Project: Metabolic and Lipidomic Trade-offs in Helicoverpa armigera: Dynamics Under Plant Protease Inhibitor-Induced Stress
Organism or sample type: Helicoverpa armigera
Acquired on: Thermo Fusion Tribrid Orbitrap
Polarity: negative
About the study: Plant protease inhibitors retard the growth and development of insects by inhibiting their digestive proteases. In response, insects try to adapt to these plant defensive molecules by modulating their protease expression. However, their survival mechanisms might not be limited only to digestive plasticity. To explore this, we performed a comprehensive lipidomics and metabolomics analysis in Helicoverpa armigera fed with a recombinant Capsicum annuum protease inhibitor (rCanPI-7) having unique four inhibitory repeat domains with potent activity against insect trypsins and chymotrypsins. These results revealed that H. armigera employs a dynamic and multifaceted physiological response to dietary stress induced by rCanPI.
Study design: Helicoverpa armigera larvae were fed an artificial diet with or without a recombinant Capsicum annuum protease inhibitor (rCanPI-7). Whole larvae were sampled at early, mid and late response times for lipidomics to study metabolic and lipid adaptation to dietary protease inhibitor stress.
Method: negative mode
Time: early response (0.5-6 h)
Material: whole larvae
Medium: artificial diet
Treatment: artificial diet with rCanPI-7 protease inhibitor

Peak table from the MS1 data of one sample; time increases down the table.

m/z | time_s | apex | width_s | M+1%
569.351 | 558 | 4.0e4 | 16 | 36
1035.464 | 558 | 3.6e4 | 14 | -
572.440 | 558 | 1.6e4 | 31 | -
579.463 | 558 | 1.5e4 | 27 | -
517.266 | 558 | 1.5e4 | 13 | -
847.591 | 558 | 1.4e4 | 49 | -
717.471 | 558 | 1.2e4 | 18 | -
664.485 | 558 | 1.0e4 | 36 | -
555.441 | 558 | 9.7e3 | 32 | -
899.490 | 560 | 8.4e4 | 20 | 56
661.482 | 560 | 4.7e4 | 14 | 40
967.477 | 560 | 4.4e4 | 18 | 48
741.552 | 560 | 4.1e4 | 14 | 47
617.466 | 560 | 2.8e4 | 14 | -
785.487 | 560 | 2.5e4 | 13 | 52
942.534 | 560 | 2.5e4 | 18 | 62
1103.451 | 560 | 2.3e4 | 13 | 56
949.505 | 560 | 1.8e4 | 11 | -
1171.439 | 560 | 1.6e4 | 14 | -
883.451 | 560 | 1.3e4 | 11 | 60
753.416 | 560 | 1.1e4 | 32 | -
564.435 | 560 | 9.8e3 | 48 | -
587.468 | 560 | 9.8e3 | 14 | -
697.453 | 562 | 1.5e4 | 13 | -
435.361 | 562 | 1.4e4 | 20 | -
827.564 | 562 | 1.3e4 | 63 | -
993.493 | 564 | 6.3e4 | 20 | 55
811.503 | 564 | 6.1e4 | 23 | 63
714.511 | 564 | 5.7e4 | 25 | 34
1061.480 | 564 | 5.3e4 | 22 | 56
912.558 | 564 | 2.9e4 | 16 | 47
765.513 | 564 | 2.8e4 | 22 | 50
659.466 | 564 | 2.6e4 | 14 | 36
1197.455 | 564 | 2.1e4 | 16 | 61
410.314 | 564 | 1.8e4 | 34 | -
1036.468 | 564 | 1.6e4 | 16 | -
703.488 | 564 | 1.2e4 | 27 | -
669.494 | 565 | 7.5e4 | 13 | 40
818.555 | 565 | 4.4e4 | 22 | 54
571.437 | 565 | 3.7e4 | 32 | -
